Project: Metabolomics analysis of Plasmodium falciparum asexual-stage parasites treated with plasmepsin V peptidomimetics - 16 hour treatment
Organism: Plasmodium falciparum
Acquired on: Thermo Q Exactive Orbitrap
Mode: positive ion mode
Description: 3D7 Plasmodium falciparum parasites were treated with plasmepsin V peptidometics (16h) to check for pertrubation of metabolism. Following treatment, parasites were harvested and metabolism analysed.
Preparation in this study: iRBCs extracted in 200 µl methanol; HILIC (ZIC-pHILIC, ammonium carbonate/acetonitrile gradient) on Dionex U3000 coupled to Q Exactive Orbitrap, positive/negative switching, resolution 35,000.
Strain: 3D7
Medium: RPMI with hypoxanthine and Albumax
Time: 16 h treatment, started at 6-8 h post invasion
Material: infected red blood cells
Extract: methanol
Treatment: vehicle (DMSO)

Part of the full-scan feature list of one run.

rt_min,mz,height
15.25,428.036,3.3e5
15.25,708.653,4.3e4
15.25,627.676,4.1e4
15.25,727.631,3.6e4
15.27,177.091,4.8e4
15.27,757.633,4.4e4
15.27,816.564,4.0e4
15.27,907.566,3.9e4
15.27,877.565,3.5e4
15.28,336.948,6.6e4
15.28,301.008,3.9e4
15.30,278.063,6.9e4
15.30,938.567,6.2e4
15.30,429.039,5.0e4
15.30,503.947,4.8e4
15.30,421.173,4.8e4
15.30,299.712,3.7e4
15.30,186.123,3.4e4
15.30,283.062,3.3e4
15.31,340.203,5.7e4
15.31,677.654,5.3e4
15.31,527.721,4.4e4
15.31,361.100,4.0e4
15.31,212.068,3.8e4
15.33,465.992,1.1e5
15.33,243.026,9.6e4
15.33,263.052,8.0e4
15.33,340.338,6.1e4
15.33,157.074,5.2e4
15.33,156.102,5.0e4
15.33,462.349,4.6e4
15.33,398.324,4.5e4
15.33,639.701,4.4e4
15.33,227.219,4.2e4
15.33,682.516,4.2e4
15.33,1078.475,4.2e4
15.33,453.466,3.9e4
15.33,958.539,3.8e4
15.33,842.607,3.6e4
15.33,280.051,3.4e4
